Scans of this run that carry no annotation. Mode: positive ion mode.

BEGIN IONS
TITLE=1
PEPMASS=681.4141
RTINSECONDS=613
681.413 100
679.576 9
679.465 6
679.412 13
678.576 18
678.527 7
678.475 5
677.569 20
665.043 6
663.404 7
622.384 12
604.380 8
597.290 6
589.345 8
527.319 6
509.310 5
475.431 6
449.285 9
426.035 8
425.174 5
418.282 6
401.312 11
397.194 8
306.699 7
277.156 9
273.153 6
236.146 5
143.089 7
END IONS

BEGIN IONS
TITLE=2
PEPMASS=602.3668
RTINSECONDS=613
602.365 100
599.510 7
599.434 8
599.390 6
567.981 10
542.346 8
532.250 6
509.363 6
508.346 8
483.330 6
442.249 7
430.221 7
370.214 8
292.161 6
274.150 16
257.130 7
246.145 23
228.142 22
201.130 8
191.103 6
190.130 6
161.129 6
159.114 6
157.101 7
155.083 10
143.085 7
125.095 7
123.113 9
END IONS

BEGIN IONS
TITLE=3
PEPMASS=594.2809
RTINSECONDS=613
594.279 98
592.258 7
591.338 8
591.251 28
578.523 16
577.523 24
565.280 8
564.239 12
561.250 7
535.260 13
534.258 23
533.256 100
505.229 15
493.263 7
487.240 10
461.233 10
460.226 14
459.240 8
447.213 8
431.188 7
408.227 6
348.217 7
340.295 7
339.291 32
331.213 6
314.278 8
313.274 36
123.122 7
END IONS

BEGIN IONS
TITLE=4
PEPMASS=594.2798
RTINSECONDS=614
594.278 81
592.348 7
591.510 5
591.457 5
591.333 17
591.248 25
577.526 25
565.277 7
564.235 9
551.283 7
535.264 7
534.257 41
533.256 100
519.237 5
505.229 10
488.246 5
487.252 9
486.225 6
462.230 6
461.230 14
460.222 15
341.303 7
340.290 8
339.288 38
314.277 9
313.275 42
292.150 6
278.280 8
END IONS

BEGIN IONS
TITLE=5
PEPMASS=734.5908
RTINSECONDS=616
734.589 91
732.581 29
731.455 14
721.528 20
685.493 11
660.556 19
660.509 12
658.562 12
649.520 13
648.518 26
647.528 57
645.502 21
502.404 37
501.396 21
500.395 100
484.394 17
475.379 15
474.381 55
472.366 35
456.368 14
454.345 12
392.296 16
389.256 22
381.298 21
378.260 14
236.147 54
181.041 17
147.116 13
END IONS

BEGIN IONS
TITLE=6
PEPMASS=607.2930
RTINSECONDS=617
607.292 100
605.434 3
604.372 3
604.305 3
603.954 4
603.391 2
569.981 3
568.984 3
567.975 2
565.274 2
550.260 3
536.277 9
535.269 20
534.254 10
533.255 23
520.237 2
519.236 3
507.277 3
487.215 2
464.999 2
463.222 3
462.236 4
461.238 6
460.226 6
447.229 3
433.231 3
371.094 3
327.228 5
END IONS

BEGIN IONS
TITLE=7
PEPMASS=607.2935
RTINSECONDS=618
607.292 100
580.275 1
579.297 1
579.255 1
578.249 3
569.969 2
561.254 1
550.251 1
537.283 2
536.271 6
535.269 17
534.259 12
533.257 21
532.209 1
519.251 2
517.255 2
507.272 1
506.234 2
474.191 1
461.231 4
460.223 2
447.216 5
446.208 1
436.264 1
434.246 1
433.239 1
327.225 4
129.072 1
END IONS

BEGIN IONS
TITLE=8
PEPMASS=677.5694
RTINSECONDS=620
677.568 100
675.477 13
674.501 7
660.417 7
657.415 5
649.411 6
603.383 4
586.510 6
528.323 5
505.530 8
504.525 6
472.483 6
396.253 5
289.158 5
276.143 5
265.255 8
155.178 4
150.076 6
149.134 6
145.111 6
137.128 5
135.116 5
125.133 6
121.107 6
109.098 5
END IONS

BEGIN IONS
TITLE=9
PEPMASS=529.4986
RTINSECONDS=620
529.501 63
527.448 78
527.330 48
507.272 100
506.229 64
505.261 63
474.240 68
469.456 45
464.301 60
461.240 47
447.210 56
435.248 59
434.250 59
420.244 42
355.214 69
337.199 41
301.217 78
278.303 54
272.281 54
269.087 58
243.083 51
225.072 78
207.064 81
206.047 57
179.069 48
134.070 50
133.072 46
118.082 62
END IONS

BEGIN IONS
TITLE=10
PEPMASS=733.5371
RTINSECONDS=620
733.533 100
731.565 12
661.524 18
660.545 16
648.525 12
647.519 33
646.506 10
645.509 11
551.177 11
506.462 9
502.410 27
501.390 10
500.395 48
482.386 9
474.377 29
472.360 14
437.361 9
391.274 11
378.262 18
253.075 12
241.200 8
236.150 23
225.165 13
182.119 9
177.159 12
177.063 9
164.076 8
129.103 14
END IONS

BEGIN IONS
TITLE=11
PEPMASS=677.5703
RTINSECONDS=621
677.569 100
675.459 14
675.417 10
674.532 13
674.490 6
666.517 5
621.396 9
604.399 7
603.372 7
529.337 5
527.309 8
520.473 8
506.541 5
504.513 9
472.491 7
467.292 8
418.275 5
407.266 6
400.267 8
381.292 9
361.974 7
337.239 6
321.246 6
204.151 5
137.109 6
136.057 6
135.116 9
95.084 6
END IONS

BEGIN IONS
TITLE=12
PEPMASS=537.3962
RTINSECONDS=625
537.396 75
535.269 100
534.504 12
520.251 9
517.263 6
509.281 9
507.277 24
494.258 6
476.250 8
462.241 11
461.229 7
448.216 16
447.214 13
436.252 6
435.252 17
433.203 14
419.221 6
372.098 7
356.337 6
313.208 7
284.290 10
283.267 9
282.282 9
281.047 7
247.235 7
237.215 7
151.075 13
149.128 8
END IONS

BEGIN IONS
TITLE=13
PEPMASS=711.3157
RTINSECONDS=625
711.310 100
709.604 16
709.393 10
682.322 9
681.292 12
680.293 17
679.287 54
647.264 9
475.379 29
474.379 57
473.363 12
472.364 13
456.427 11
456.363 16
401.122 14
356.154 12
346.159 9
334.268 10
306.134 10
285.112 10
244.120 10
236.151 42
220.112 9
159.112 9
155.083 9
152.054 9
145.098 9
144.100 9
END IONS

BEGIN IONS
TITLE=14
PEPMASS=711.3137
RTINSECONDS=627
711.315 39
709.612 9
709.575 10
709.165 9
708.588 8
681.285 9
680.421 8
680.287 26
679.379 12
679.282 38
525.232 10
509.365 9
475.386 32
474.378 100
473.364 9
472.368 24
458.384 13
456.371 8
446.543 8
381.300 10
350.277 9
283.116 11
236.150 45
219.076 13
187.114 8
145.098 11
144.104 8
115.083 8
END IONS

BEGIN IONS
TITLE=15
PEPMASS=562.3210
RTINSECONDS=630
562.317 41
560.460 14
560.390 12
560.127 12
550.225 11
546.517 11
538.250 23
537.251 54
522.256 29
521.253 62
505.221 12
504.251 17
503.242 100
493.257 42
492.213 17
488.226 12
478.266 12
478.230 14
477.266 19
477.192 16
475.248 15
466.229 14
462.242 19
461.231 15
421.234 15
420.229 74
284.290 15
254.248 11
END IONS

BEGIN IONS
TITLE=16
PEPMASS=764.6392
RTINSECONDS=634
764.641 100
761.422 6
760.592 5
530.399 10
516.385 7
503.407 11
502.412 27
501.396 35
500.396 87
483.384 11
482.385 24
438.391 7
432.388 5
402.278 7
386.238 12
385.236 21
382.403 7
382.306 7
381.298 11
380.296 10
352.364 6
311.293 10
252.146 7
237.154 11
236.154 25
233.191 6
201.163 6
152.135 6
END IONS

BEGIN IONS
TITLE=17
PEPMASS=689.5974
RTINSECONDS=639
687.512 6
687.455 6
686.470 3
686.419 4
685.568 2
507.333 3
472.488 2
433.242 8
385.233 10
382.300 5
382.081 3
381.300 18
380.296 80
380.225 3
371.237 3
357.197 3
341.202 2
332.299 3
327.267 4
317.160 4
312.316 7
311.314 22
310.312 100
189.158 3
159.114 3
121.098 3
END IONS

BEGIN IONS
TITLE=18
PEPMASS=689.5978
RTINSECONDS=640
687.613 4
687.453 6
686.580 3
686.489 2
575.421 2
574.421 3
393.216 3
392.713 3
385.232 3
383.298 2
382.307 5
381.298 15
381.186 3
380.297 57
313.329 3
312.314 2
311.315 21
310.311 100
265.152 3
177.170 2
170.167 3
137.131 3
118.082 3
109.101 3
END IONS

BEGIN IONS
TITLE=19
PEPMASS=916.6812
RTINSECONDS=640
915.164 4
913.510 5
789.984 6
637.291 7
607.253 5
591.267 4
554.270 5
540.402 7
539.396 10
538.398 43
537.394 100
535.319 9
533.473 8
533.263 9
381.299 4
380.292 7
311.290 8
163.049 6
END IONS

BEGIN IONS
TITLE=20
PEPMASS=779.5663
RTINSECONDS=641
779.559 100
777.452 7
693.032 7
603.536 7
524.331 10
523.320 10
522.521 6
516.391 10
498.302 7
497.307 14
421.295 5
420.284 9
404.314 6
403.280 23
402.276 74
400.777 7
399.282 8
373.115 6
341.285 5
340.300 6
339.280 15
336.165 6
314.276 7
313.277 6
236.148 6
227.225 6
201.067 6
199.147 5
END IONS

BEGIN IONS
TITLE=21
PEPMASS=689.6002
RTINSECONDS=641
686.592 3
686.540 3
686.446 5
574.413 3
461.411 7
461.288 5
433.226 5
431.293 5
426.229 2
404.228 2
387.226 4
382.303 12
381.297 23
380.295 74
371.233 3
359.097 4
347.282 3
332.292 3
312.317 7
311.313 22
310.309 100
283.171 4
279.124 3
200.141 4
190.166 3
189.171 3
177.168 2
135.117 4
END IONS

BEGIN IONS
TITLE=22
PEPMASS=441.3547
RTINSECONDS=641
441.353 61
438.337 7
420.286 22
403.279 27
402.276 100
167.035 9
135.042 7
END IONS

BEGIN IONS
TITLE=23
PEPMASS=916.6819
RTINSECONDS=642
881.543 6
789.982 5
780.580 6
779.572 4
730.551 5
640.269 5
553.242 4
551.333 5
543.365 4
541.153 4
540.547 5
539.396 19
538.395 33
538.335 4
537.394 100
537.328 6
535.319 4
534.447 5
533.448 10
500.305 8
489.322 5
417.369 9
381.311 7
380.296 7
371.101 6
311.297 8
191.040 7
END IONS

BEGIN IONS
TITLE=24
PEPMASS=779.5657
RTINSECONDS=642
779.562 100
777.694 4
777.462 8
765.551 4
613.344 4
602.526 9
523.321 9
499.302 5
498.383 4
497.310 21
495.317 8
489.359 6
482.413 4
444.268 6
403.283 40
402.275 94
398.328 5
397.316 6
390.374 6
380.295 5
339.289 7
313.266 8
282.059 4
243.122 10
236.155 6
147.114 7
144.095 5
130.086 5
END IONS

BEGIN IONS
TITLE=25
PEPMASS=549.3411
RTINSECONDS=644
549.338 100
547.481 5
547.404 9
546.503 7
535.278 9
534.529 5
533.299 11
516.518 6
491.330 10
489.316 6
437.210 12
357.221 7
310.319 9
298.346 13
281.136 7
264.268 9
262.274 8
225.079 7
208.070 11
197.127 8
189.052 10
185.080 14
179.073 9
168.075 8
161.058 10
139.076 7
107.088 7
END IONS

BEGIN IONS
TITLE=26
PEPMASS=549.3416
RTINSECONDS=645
549.339 100
547.371 4
533.332 3
490.324 4
458.366 4
439.228 4
438.220 4
437.212 6
378.199 5
313.261 4
306.134 3
266.280 4
264.265 5
225.075 5
222.086 4
207.066 14
205.159 3
201.169 4
187.079 3
185.083 19
179.066 16
163.110 5
163.073 5
161.057 9
152.049 4
151.074 5
122.079 3
119.083 3
END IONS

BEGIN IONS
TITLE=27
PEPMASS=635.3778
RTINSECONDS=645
635.374 84
633.417 12
633.147 100
632.406 10
593.277 8
575.347 7
552.273 8
551.265 11
465.249 8
449.393 7
407.169 6
400.328 7
379.229 7
325.168 9
271.119 6
269.102 10
251.090 30
233.080 9
215.072 6
212.093 7
211.096 23
209.080 6
205.085 21
189.125 6
187.077 7
137.060 7
131.086 8
115.090 8
END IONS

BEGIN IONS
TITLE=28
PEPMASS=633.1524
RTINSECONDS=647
633.150 100
631.436 13
630.520 8
630.449 7
630.412 9
575.350 8
575.266 6
551.269 6
515.337 9
463.237 11
374.104 9
373.096 11
357.069 10
307.148 8
301.061 8
288.156 7
285.006 12
283.049 6
269.103 13
269.000 7
252.096 11
251.092 19
233.078 18
223.097 10
205.089 11
189.092 7
187.076 14
177.087 7
END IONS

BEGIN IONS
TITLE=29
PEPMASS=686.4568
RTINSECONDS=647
686.452 100
684.586 47
684.474 17
683.970 9
683.535 8
683.435 5
683.226 7
676.467 7
675.961 6
501.244 5
474.385 7
460.394 18
460.365 9
459.370 6
446.326 9
445.186 31
433.224 8
407.381 7
374.280 7
335.185 10
309.177 8
280.128 15
279.123 21
265.162 5
243.158 8
221.144 9
219.169 5
133.080 5
END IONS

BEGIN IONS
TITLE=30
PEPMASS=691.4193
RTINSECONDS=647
691.420 100
689.569 9
689.510 18
689.450 11
689.374 5
688.540 7
688.458 14
687.606 9
687.435 6
664.436 8
664.383 5
654.287 5
653.278 7
615.849 8
502.245 6
458.382 10
430.303 6
411.345 8
406.346 8
405.343 5
383.312 7
245.183 5
244.133 8
193.014 17
186.121 9
151.072 6
136.065 6
125.130 11
END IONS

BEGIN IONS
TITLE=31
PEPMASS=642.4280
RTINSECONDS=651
642.424 100
640.584 6
640.452 17
639.946 7
639.529 8
639.437 5
639.393 4
639.133 6
625.227 5
613.548 8
566.290 6
467.268 6
398.315 4
397.293 6
359.037 7
280.168 7
277.196 8
253.070 6
239.101 7
225.048 4
221.142 5
217.190 7
199.171 6
177.114 6
END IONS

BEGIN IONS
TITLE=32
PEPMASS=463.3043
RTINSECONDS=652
463.303 100
449.398 5
447.389 6
445.380 4
428.366 6
427.360 9
409.341 5
273.267 6
270.241 5
244.998 7
147.122 6
137.060 7
135.120 5
END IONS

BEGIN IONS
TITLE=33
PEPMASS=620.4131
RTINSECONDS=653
620.410 100
618.440 14
618.393 10
617.932 12
617.420 11
613.376 7
609.927 11
605.713 7
604.538 14
603.536 35
600.417 7
494.296 7
421.254 7
340.295 6
339.288 62
323.685 7
315.298 7
309.195 6
287.242 10
254.140 6
221.138 5
177.167 5
177.114 9
121.101 7
END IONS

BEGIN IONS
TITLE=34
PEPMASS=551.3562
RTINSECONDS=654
551.355 100
549.339 85
549.247 5
534.520 11
531.466 3
516.524 6
478.237 4
426.323 3
379.216 10
377.193 5
278.291 4
264.268 11
253.167 4
243.215 4
225.075 10
220.120 4
208.066 4
207.064 9
186.087 4
185.079 13
179.069 11
168.071 3
167.071 11
161.059 5
151.075 4
139.077 18
119.086 4
105.072 3
END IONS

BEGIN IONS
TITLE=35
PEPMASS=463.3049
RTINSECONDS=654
463.304 100
461.409 4
460.409 5
446.375 4
445.368 5
431.380 5
428.355 6
427.362 12
409.346 4
399.364 3
351.181 5
299.213 4
270.241 3
242.207 3
237.133 3
223.070 4
191.106 6
187.155 3
141.054 4
END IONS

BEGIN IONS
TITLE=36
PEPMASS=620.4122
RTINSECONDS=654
620.412 100
618.558 6
618.500 6
618.432 20
617.938 10
617.509 5
609.906 5
609.425 5
605.544 4
604.539 12
603.539 20
558.395 5
464.311 4
400.292 6
373.096 4
341.302 5
340.293 14
339.290 52
266.169 6
265.253 8
221.142 5
184.849 6
155.103 7
107.085 8
95.090 6
END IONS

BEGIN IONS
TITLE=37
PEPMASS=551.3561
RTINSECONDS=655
551.355 84
549.614 8
549.461 10
549.340 100
548.383 11
536.526 11
535.522 18
534.526 16
534.285 8
533.279 15
489.316 8
439.230 10
437.212 11
379.212 9
307.097 9
278.282 13
266.281 10
264.268 19
226.075 12
225.078 14
210.078 8
208.069 15
207.063 16
185.081 19
179.069 12
167.069 20
159.118 10
139.076 15
END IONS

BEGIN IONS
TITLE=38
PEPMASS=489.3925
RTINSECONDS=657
489.391 100
487.480 11
469.357 5
303.201 6
269.225 7
END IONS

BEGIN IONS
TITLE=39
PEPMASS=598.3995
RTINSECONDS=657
598.397 100
596.419 19
595.922 15
595.527 8
587.906 8
579.503 6
579.125 6
578.519 5
577.521 14
417.037 6
394.287 6
358.063 9
357.067 10
356.068 5
355.075 6
339.293 12
314.279 9
313.272 21
289.001 7
287.170 6
287.008 8
281.228 8
281.061 7
199.135 6
151.111 8
150.145 5
147.121 6
114.054 6
END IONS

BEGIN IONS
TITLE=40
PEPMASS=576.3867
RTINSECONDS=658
576.387 100
574.510 20
574.410 7
573.906 5
573.382 7
565.888 14
521.306 5
465.237 8
464.277 8
450.270 8
448.390 8
245.195 8
243.160 8
241.070 12
221.137 13
183.110 7
177.112 7
161.130 8
133.082 6
111.113 8
END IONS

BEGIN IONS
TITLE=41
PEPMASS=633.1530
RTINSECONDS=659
633.150 100
619.290 7
588.263 3
587.263 11
560.270 5
559.270 32
549.284 5
517.224 3
503.241 3
459.216 2
447.114 4
374.098 2
373.098 7
372.101 5
371.098 4
361.033 3
357.065 5
356.073 2
355.069 5
301.062 5
300.062 2
299.060 3
287.010 3
285.011 3
281.050 3
225.057 5
224.062 4
223.062 5
END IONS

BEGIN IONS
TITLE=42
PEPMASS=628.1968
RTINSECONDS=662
447.118 9
446.121 11
445.120 21
374.099 7
373.098 21
372.102 30
371.102 100
359.026 9
357.070 6
356.070 15
355.070 42
341.020 7
301.061 4
300.065 7
299.062 25
297.082 14
287.005 5
286.010 7
285.010 22
282.051 5
281.051 16
268.000 5
266.999 15
225.044 20
224.063 9
223.064 40
207.032 7
149.046 7
END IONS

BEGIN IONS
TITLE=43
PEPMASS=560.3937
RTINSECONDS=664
560.389 100
558.502 15
558.379 36
531.458 9
451.222 12
449.265 13
448.266 11
405.277 12
391.207 18
336.130 10
334.132 8
279.090 8
265.249 8
239.092 16
219.921 8
208.138 11
197.081 57
181.120 19
181.102 9
179.070 23
169.055 11
161.055 10
151.079 16
133.086 11
133.065 10
121.110 11
111.115 8
99.098 11
END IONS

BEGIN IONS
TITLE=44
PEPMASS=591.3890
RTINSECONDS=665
591.387 100
589.517 17
589.386 7
589.320 4
588.500 19
588.433 4
577.509 5
544.419 3
479.264 13
462.397 3
461.258 3
423.191 7
415.034 4
372.098 7
367.134 6
357.070 10
356.063 10
355.067 16
344.968 4
326.961 6
312.270 3
311.295 3
299.062 7
291.265 4
285.015 4
239.091 6
221.087 7
149.042 3
END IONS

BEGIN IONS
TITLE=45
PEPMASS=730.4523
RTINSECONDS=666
730.446 100
728.625 16
727.624 21
727.478 10
726.624 34
673.453 11
672.443 13
670.429 24
647.526 9
646.507 18
645.507 26
614.351 10
610.409 9
560.310 11
558.311 9
488.388 22
474.381 11
364.177 9
346.163 15
306.171 10
300.161 12
288.159 18
282.155 9
273.152 9
272.167 9
260.167 8
254.155 17
236.149 18
END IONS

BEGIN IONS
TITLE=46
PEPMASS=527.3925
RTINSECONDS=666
527.392 100
525.447 5
525.386 10
525.296 9
524.740 7
524.534 6
524.484 8
524.441 6
521.373 7
508.463 5
498.485 6
432.352 6
424.417 6
354.330 8
342.190 9
251.098 12
237.183 8
232.132 7
201.097 7
151.074 7
147.117 7
139.146 8
105.071 11
END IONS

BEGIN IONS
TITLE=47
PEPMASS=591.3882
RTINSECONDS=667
591.387 100
589.515 8
589.384 11
589.243 5
588.511 16
588.405 3
577.525 3
559.507 4
480.259 6
479.262 9
478.271 4
420.435 4
409.279 3
367.135 6
355.070 9
354.328 4
354.290 3
353.248 3
349.126 3
311.284 6
299.073 4
286.009 3
285.008 5
225.956 4
169.099 3
155.106 4
153.162 4
121.101 3
END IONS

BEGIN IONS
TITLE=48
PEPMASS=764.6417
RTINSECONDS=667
764.642 100
762.630 7
762.512 4
761.612 12
761.493 8
760.599 6
760.500 8
703.440 9
674.540 4
673.537 8
591.310 9
532.294 4
530.402 5
528.431 3
503.407 4
502.409 23
501.396 19
500.397 71
486.422 4
485.399 4
483.388 6
482.381 21
419.173 5
305.112 3
253.165 3
252.147 4
236.149 36
162.112 5
END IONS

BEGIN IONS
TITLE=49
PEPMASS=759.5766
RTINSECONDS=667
759.574 100
757.496 17
756.632 15
755.545 11
703.439 9
701.523 9
700.476 10
686.572 21
675.565 19
674.543 28
673.544 31
647.451 9
591.309 10
588.348 9
536.346 13
535.323 20
531.302 15
500.399 40
482.383 18
427.223 11
417.291 11
369.299 10
323.115 17
315.173 9
277.107 10
236.150 11
189.161 9
186.119 9
END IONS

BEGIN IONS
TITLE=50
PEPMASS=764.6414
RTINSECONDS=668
764.640 100
762.622 14
761.604 24
761.506 8
760.602 19
760.494 9
704.446 12
703.430 11
687.573 6
675.548 8
674.547 7
673.545 10
651.344 7
635.442 6
591.314 7
530.404 7
504.404 6
503.419 8
502.411 41
501.398 28
500.395 92
484.396 19
483.391 9
482.383 33
323.116 7
237.155 7
236.150 49
144.102 6
END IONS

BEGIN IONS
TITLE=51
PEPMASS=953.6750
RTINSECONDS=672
953.675 100
951.615 10
949.698 6
949.526 6
581.483 8
564.344 9
563.352 9
561.410 7
560.396 5
503.374 5
479.315 7
477.314 17
255.234 11
197.085 7
END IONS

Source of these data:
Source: Cyanobacteria
Acquired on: maXis
Preparation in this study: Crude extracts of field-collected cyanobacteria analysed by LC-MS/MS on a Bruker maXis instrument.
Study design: A crude extract library of field-collected marine cyanobacteria from Panama and the Red Sea, profiled by LC-MS/MS for natural product discovery. Each run is a different field collection, with no designed comparison between groups.
Method: maXis LC-MS/MS
Material: field-collected marine cyanobacteria crude extract
Data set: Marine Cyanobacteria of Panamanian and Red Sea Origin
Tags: cyanobacteria
